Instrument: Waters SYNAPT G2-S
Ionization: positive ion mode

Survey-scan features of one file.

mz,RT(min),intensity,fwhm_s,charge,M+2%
247.077,10.81,3.8e2,2,-,-
121.095,10.81,3.0e2,7,-,-
265.176,10.81,3.0e2,10,-,-
281.209,10.81,1.9e2,13,-,-
138.096,10.81,1.5e2,7,-,-
337.107,10.81,1.2e2,5,-,-
177.106,10.81,1.1e2,5,-,-
344.319,10.82,4.2e2,4,-,-
257.098,10.82,2.6e2,9,-,-
207.173,10.82,2.5e2,4,-,-
183.075,10.82,1.9e2,7,-,-
277.214,10.82,1.7e2,10,-,-
171.143,10.83,4.1e2,18,-,-
285.101,10.83,3.3e2,4,-,-
338.344,10.83,2.8e2,13,-,-
100.503,10.83,2.2e2,19,-,-
117.953,10.83,2.1e2,25,-,-
436.354,10.83,2.0e2,21,-,-
312.328,10.83,1.8e2,8,-,-
197.912,10.83,1.4e2,6,-,-
133.058,10.83,4.2e2,5,-,-
214.249,10.83,3.8e2,3,-,-
111.961,10.83,3.2e2,4,-,-
355.212,10.83,3.2e2,8,-,-
218.151,10.83,3.1e2,5,-,-
194.114,10.83,2.7e2,7,-,-
281.101,10.83,2.3e2,13,-,-
184.000,10.83,2.1e2,2,-,-
398.165,10.83,2.1e2,6,-,-
282.278,10.83,2.0e2,12,-,-
238.108,10.83,1.9e2,3,-,-
364.079,10.83,1.8e2,4,-,-
457.284,10.83,1.8e2,8,-,-
138.965,10.83,1.6e2,7,-,-
172.128,10.83,1.4e2,8,-,-
271.260,10.83,1.3e2,8,-,-
339.159,10.84,3.0e2,7,-,-
144.979,10.84,2.7e2,5,-,-
230.887,10.84,1.9e2,6,-,-
251.162,10.84,1.9e2,8,-,-
149.054,10.84,1.9e2,6,-,-
193.155,10.84,1.8e2,17,-,-
217.156,10.84,1.8e2,5,-,-
127.973,10.85,2.4e2,12,-,-
263.160,10.85,1.6e2,4,-,-
132.051,10.85,1.2e2,5,-,-
307.228,10.85,1.1e2,5,-,-
198.181,10.86,4.2e2,10,-,-
151.089,10.86,2.7e2,5,-,-
89.052,10.86,2.4e2,5,-,-
163.142,10.86,2.3e2,7,-,-
507.215,10.86,2.0e2,22,-,-
133.095,10.86,1.8e2,23,-,-
219.171,10.88,3.8e2,4,-,-
105.947,10.88,3.0e2,18,-,-
83.079,10.88,1.8e2,11,-,-
414.274,10.88,1.8e2,5,-,-
327.198,10.88,1.7e2,15,-,-
179.058,10.88,1.6e2,11,-,-
149.127,10.89,4.1e2,7,-,-
107.079,10.89,2.9e2,31,-,-
199.175,10.89,2.7e2,4,-,-
91.047,10.89,2.5e2,5,-,-
207.170,10.89,2.4e2,11,-,-
351.277,10.89,2.2e2,3,-,-
161.127,10.89,2.0e2,9,-,-
232.887,10.89,1.9e2,56,-,-
460.198,10.89,1.8e2,7,-,-
247.166,10.89,1.8e2,6,-,-
93.967,10.89,1.6e2,5,-,-
505.311,10.89,1.1e2,11,-,-
245.074,10.89,1.1e2,6,-,-
413.143,10.91,3.8e2,9,-,-
310.236,10.91,3.4e2,3,-,-
151.105,10.91,2.1e2,5,-,-
92.959,10.91,2.0e2,30,-,-
257.133,10.91,1.9e2,4,-,-
175.143,10.91,1.9e2,7,-,-
275.161,10.91,1.8e2,11,-,-
255.155,10.91,1.5e2,6,-,-
230.245,10.91,1.4e2,4,-,-
167.981,10.91,9.9e1,13,-,-
100.503,10.92,4.2e2,3,-,-
221.147,10.92,2.6e2,9,-,-
307.133,10.92,2.2e2,3,-,-
335.221,10.92,2.1e2,25,-,-
109.962,10.92,1.9e2,18,-,-
114.084,10.92,1.8e2,15,-,-
327.251,10.92,1.4e2,13,-,-
125.964,10.92,9.6e1,5,-,-
182.957,10.93,4.0e2,37,-,-
288.253,10.93,3.7e2,7,-,-
131.079,10.93,2.3e2,24,-,-
101.958,10.93,2.2e2,11,-,-
681.251,10.93,2.1e2,5,-,-
167.138,10.93,1.9e2,20,-,-
112.960,10.93,1.7e2,17,-,-
211.072,10.93,1.7e2,6,-,-
517.258,10.94,2.7e2,7,-,-
381.260,10.94,2.6e2,25,-,-
785.306,10.94,2.3e2,11,-,-
245.151,10.94,2.1e2,9,-,-
210.188,10.94,1.8e2,7,-,-
507.232,10.95,4.1e2,17,-,-
291.137,10.95,3.5e2,8,-,-
453.220,10.95,2.7e2,12,-,-
142.979,10.95,2.3e2,23,-,-
69.987,10.95,1.8e2,5,-,-
325.180,10.95,9.6e1,6,-,-
381.268,11.00,4.0e2,10,-,-
167.064,11.00,3.9e2,6,-,-
174.144,11.00,2.9e2,38,-,-
397.242,11.00,2.6e2,11,-,-
827.318,11.00,2.3e2,9,-,-
194.115,11.00,1.8e2,10,-,-
104.064,11.00,1.3e2,7,-,-
273.167,11.02,4.2e2,63,-,-
379.225,11.02,4.0e2,8,-,-
358.246,11.02,3.2e2,6,-,-
215.885,11.02,2.5e2,47,-,-
225.108,11.02,2.4e2,10,-,-
429.250,11.02,2.1e2,11,-,-
77.031,11.02,2.1e2,14,-,-
146.974,11.02,1.8e2,37,-,-
248.860,11.02,1.8e2,12,-,-
205.117,11.02,1.7e2,9,-,-
179.138,11.02,1.6e2,8,-,-
228.266,11.04,2.9e2,6,-,-
117.953,11.04,2.4e2,8,-,-
339.181,11.04,2.4e2,11,-,-
299.110,11.04,2.1e2,21,-,-
181.154,11.04,2.0e2,39,-,-
125.979,11.04,2.0e2,28,-,-
243.174,11.04,1.9e2,10,-,-
209.093,11.04,1.8e2,9,-,-
505.197,11.04,1.8e2,12,-,-
98.978,11.04,1.8e2,11,-,-
183.094,11.04,1.4e2,11,-,-
283.078,11.04,1.2e2,10,-,-
281.171,11.06,2.7e2,12,-,-
559.289,11.06,2.6e2,7,-,-
263.199,11.06,1.7e2,8,-,-
319.228,11.06,1.6e2,11,-,-
111.962,11.06,1.3e2,14,-,-
197.125,11.07,2.1e2,34,-,-
123.110,11.07,2.1e2,7,-,-
279.232,11.07,2.0e2,8,-,-
217.117,11.07,2.0e2,9,-,-
140.988,11.09,4.1e2,9,-,-
266.209,11.09,2.8e2,5,-,-
645.207,11.09,2.6e2,5,-,-
629.230,11.09,2.6e2,4,-,-
576.315,11.09,2.4e2,8,-,-
156.037,11.09,2.4e2,25,-,-
358.175,11.09,2.0e2,24,-,-
263.235,11.09,1.8e2,14,-,-
78.992,11.11,2.4e2,22,-,-
411.146,11.11,2.2e2,5,-,-
451.202,11.11,2.0e2,5,-,-
138.966,11.11,1.7e2,40,-,-
165.122,11.11,1.6e2,12,-,-
233.150,11.11,1.4e2,8,-,-
341.171,11.11,1.2e2,9,-,-
99.505,11.12,4.1e2,15,-,-
144.976,11.12,3.9e2,30,-,-
209.150,11.12,3.1e2,17,-,-
323.165,11.12,2.6e2,14,-,-
284.191,11.12,2.1e2,4,-,-
395.173,11.12,2.0e2,30,-,-
170.091,11.12,1.7e2,14,-,-
293.211,11.13,4.2e2,12,-,-
413.273,11.13,3.9e2,37,-,-
291.195,11.13,2.5e2,25,-,-
213.143,11.13,2.4e2,24,-,-
279.194,11.13,2.2e2,13,-,-
245.877,11.13,1.8e2,14,-,-
195.171,11.13,1.8e2,11,-,-
117.064,11.13,1.8e2,12,-,-
323.221,11.13,1.8e2,11,-,-
267.194,11.13,1.4e2,6,-,-
729.343,11.15,3.6e2,12,-,-
102.947,11.15,3.4e2,31,-,-
237.181,11.15,2.7e2,14,-,-
223.109,11.15,2.4e2,15,-,-
159.112,11.15,2.1e2,11,-,-
414.146,11.15,1.7e2,32,-,-
91.022,11.15,1.6e2,15,-,-
356.298,11.15,1.3e2,9,-,-
375.218,11.17,2.3e2,10,-,-
441.304,11.17,2.2e2,10,-,-
232.888,11.17,1.1e2,11,-,-
350.256,11.22,3.1e2,11,-,-
240.090,11.22,2.5e2,14,-,-
125.075,11.22,1.8e2,15,-,-
175.143,11.22,1.8e2,18,-,-
137.089,11.22,1.7e2,16,-,-
197.114,11.25,4.0e2,7,-,-
194.113,11.25,3.8e2,11,-,-
157.077,11.25,2.2e2,20,-,-
281.246,11.25,1.6e2,18,-,-
182.958,11.27,4.1e2,33,-,-
415.314,11.27,2.9e2,13,-,-
158.089,11.27,2.0e2,26,-,-
265.253,11.27,2.0e2,9,-,-
157.095,11.27,1.8e2,13,-,-
91.498,11.27,1.7e2,13,-,-
179.139,11.27,1.6e2,11,-,-
339.160,11.30,3.8e2,11,-,-
183.108,11.30,3.4e2,16,-,-
140.989,11.30,3.2e2,26,-,-
199.145,11.30,2.6e2,42,-,-
339.177,11.30,2.4e2,10,-,-
301.182,11.30,2.3e2,13,-,-
99.962,11.32,4.1e2,5,-,-
653.314,11.32,3.4e2,5,-,-
121.022,11.32,3.0e2,5,-,-
245.150,11.32,2.0e2,20,-,-
289.178,11.32,1.6e2,15,-,-
101.957,11.32,1.4e2,11,-,-
436.352,11.33,3.9e2,15,-,-
251.198,11.33,3.2e2,29,-,-
476.179,11.33,2.6e2,13,-,-
89.500,11.33,1.9e2,12,-,-
203.176,11.33,1.7e2,11,-,-
125.065,11.33,1.3e2,19,-,-
213.181,11.33,1.0e2,12,-,-
1069.414,11.36,3.4e2,5,1,-
214.250,11.36,2.6e2,24,-,-
897.371,11.36,2.4e2,8,-,-
259.166,11.36,2.3e2,10,-,-
81.063,11.36,2.2e2,27,-,-
137.002,11.36,1.7e2,18,-,-
195.168,11.36,1.6e2,12,-,-
270.102,11.38,3.5e2,29,-,-
228.267,11.38,3.2e2,15,-,-
586.435,11.38,2.6e2,9,-,-
321.207,11.38,2.5e2,8,-,-
273.183,11.38,2.2e2,17,-,-
107.079,11.38,1.8e2,11,-,-
111.962,11.38,1.4e2,11,-,-
123.085,11.42,4.0e2,21,-,-
125.101,11.42,3.2e2,8,-,-
97.069,11.42,3.0e2,9,-,-
165.107,11.42,2.4e2,10,-,-
247.167,11.42,2.3e2,23,-,-
437.357,11.42,1.6e2,8,-,-
217.118,11.42,1.5e2,17,-,-
453.217,11.42,1.5e2,14,-,-
297.240,11.42,1.2e2,9,-,-
428.381,11.43,3.0e2,12,-,-
134.064,11.43,2.4e2,27,-,-
140.991,11.43,2.3e2,13,-,-
563.239,11.44,3.7e2,8,-,-
441.310,11.44,2.9e2,9,-,-
436.359,11.44,2.3e2,6,-,-
223.166,11.44,2.2e2,9,-,-
309.148,11.44,2.1e2,8,-,-
427.288,11.45,2.7e2,17,-,-
221.188,11.45,1.8e2,14,-,-
143.974,11.45,1.8e2,24,-,-
87.997,11.47,4.3e2,8,-,-
465.252,11.47,3.9e2,7,-,-
748.468,11.47,3.5e2,6,-,-
324.195,11.47,3.5e2,8,-,-
199.166,11.47,3.4e2,7,-,-
481.229,11.47,3.1e2,6,-,-
824.349,11.47,2.8e2,6,-,-
140.076,11.47,2.1e2,9,-,-
307.228,11.47,1.7e2,9,-,-
70.058,11.47,1.7e2,10,-,-
165.158,11.47,1.5e2,17,-,-
752.616,11.47,1.4e2,13,-,-
268.092,11.47,1.3e2,9,-,-
321.202,11.47,1.1e2,7,-,-
241.882,11.49,4.3e2,33,-,-
329.210,11.49,3.7e2,6,-,-
365.210,11.49,2.9e2,18,-,-
192.117,11.49,2.2e2,8,-,-
233.073,11.49,2.1e2,11,-,-
263.197,11.49,1.9e2,8,-,-
509.247,11.49,1.7e2,9,-,-
340.166,11.49,1.3e2,27,-,-
457.300,11.51,4.3e2,6,-,-
479.282,11.51,4.2e2,7,-,-
435.219,11.51,4.0e2,3,-,-
250.176,11.51,3.1e2,33,-,-
135.074,11.51,2.9e2,12,-,-
523.208,11.51,2.2e2,27,-,-
215.887,11.51,2.2e2,23,-,-
525.221,11.51,1.6e2,8,-,-
429.305,11.51,1.2e2,12,-,-
495.258,11.53,2.8e2,7,-,-
95.079,11.53,2.7e2,16,-,-
133.095,11.53,2.6e2,11,-,-
218.152,11.53,2.5e2,17,-,-
175.011,11.55,4.0e2,3,-,-
211.166,11.55,3.5e2,17,-,-
441.305,11.55,2.7e2,14,-,-
785.306,11.55,2.1e2,18,-,-
101.958,11.55,1.6e2,17,-,-
255.170,11.55,1.2e2,7,-,-
309.184,11.56,3.4e2,10,-,-
211.164,11.56,3.4e2,17,-,-
269.189,11.56,2.4e2,10,-,-
289.217,11.56,1.9e2,14,-,-
329.212,11.56,1.7e2,3,-,-
373.190,11.57,3.0e2,33,-,-
476.176,11.57,2.8e2,9,-,-
109.094,11.57,2.6e2,47,-,-
353.213,11.57,1.9e2,4,-,-
279.232,11.57,1.8e2,21,-,-
173.078,11.57,1.4e2,9,-,-
319.223,11.57,1.3e2,7,-,-
295.203,11.58,3.8e2,2,-,-
167.014,11.58,3.1e2,6,-,-
202.103,11.58,2.4e2,8,-,-
784.354,11.58,2.4e2,5,-,-
115.047,11.58,1.8e2,13,-,-
767.374,11.59,4.0e2,6,-,-
263.201,11.59,3.6e2,5,-,-
191.175,11.59,3.6e2,13,-,-
237.220,11.59,2.7e2,5,-,-
381.186,11.59,2.4e2,10,-,-
131.078,11.59,1.9e2,27,-,-
302.083,11.59,1.8e2,8,-,-
205.155,11.59,1.3e2,10,-,-
237.183,11.60,3.3e2,20,-,-
372.192,11.60,3.0e2,30,-,-
646.324,11.60,2.9e2,11,-,-
269.208,11.60,2.9e2,11,-,-
157.078,11.60,1.9e2,13,-,-
143.976,11.60,1.8e2,13,-,-
213.885,11.64,3.1e2,16,-,-
523.196,11.64,2.4e2,19,-,-
230.244,11.64,1.9e2,11,-,-
190.105,11.64,1.5e2,12,-,-
195.170,11.66,2.8e2,10,-,-
170.090,11.66,2.6e2,12,-,-
197.125,11.66,2.5e2,21,-,-
253.215,11.66,2.5e2,17,-,-
291.195,11.66,2.0e2,13,-,-
103.068,11.66,1.6e2,12,-,-
135.073,11.70,4.0e2,18,-,-
253.107,11.70,2.8e2,12,-,-
824.349,11.70,2.7e2,20,-,-
159.111,11.70,2.7e2,11,-,-
241.065,11.70,2.0e2,33,-,-
207.171,11.73,4.2e2,23,-,-
313.163,11.73,3.8e2,15,-,-
117.063,11.73,3.4e2,14,-,-
137.126,11.73,3.0e2,28,-,-
365.208,11.73,2.8e2,16,-,-
329.140,11.73,2.6e2,6,-,-
188.089,11.73,2.0e2,9,-,-
627.241,11.73,1.8e2,18,-,-
429.246,11.73,1.6e2,26,-,-
293.209,11.75,4.1e2,18,-,-
311.201,11.75,3.3e2,18,-,-
265.178,11.75,3.0e2,17,-,-
195.024,11.75,3.0e2,15,-,-
145.095,11.75,2.9e2,8,-,-
78.992,11.75,2.6e2,12,-,-
841.326,11.75,2.0e2,12,-,-
137.101,11.75,1.7e2,8,-,-
213.144,11.75,1.1e2,14,-,-
341.199,11.77,3.4e2,18,-,-
251.090,11.77,3.3e2,12,-,-
505.199,11.77,3.0e2,12,-,-
284.236,11.77,2.7e2,34,-,-
534.841,11.77,2.6e2,7,-,-
359.174,11.77,2.3e2,10,-,-
512.827,11.77,2.3e2,8,-,-
149.092,11.77,2.1e2,14,-,-
215.885,11.77,1.9e2,34,-,-
277.216,11.77,1.5e2,12,-,-
468.797,11.79,4.0e2,7,-,-
429.302,11.79,3.9e2,21,-,-
605.370,11.79,3.1e2,20,-,-
425.272,11.79,3.0e2,7,-,-
398.170,11.79,2.9e2,36,-,-
191.176,11.79,2.7e2,26,-,-
397.275,11.79,2.6e2,22,-,-
221.114,11.79,2.5e2,10,-,-
259.167,11.79,1.5e2,19,-,-
476.177,11.79,1.1e2,18,-,-
479.288,11.84,4.2e2,10,-,-
435.213,11.87,3.9e2,16,-,-
869.483,11.87,3.6e2,7,-,-
77.031,11.87,2.8e2,39,-,-
154.113,11.87,2.1e2,20,-,-
109.963,11.87,1.7e2,27,-,-
297.240,11.90,2.1e2,7,-,-
113.052,11.90,1.5e2,7,-,-
326.378,11.93,3.9e2,15,-,-
282.278,11.93,3.2e2,22,-,-
179.030,11.93,2.6e2,14,-,-
787.493,11.93,2.4e2,9,-,-
526.461,11.93,2.0e2,17,-,-
225.183,11.93,1.9e2,21,-,-
512.296,11.97,2.7e2,13,-,-
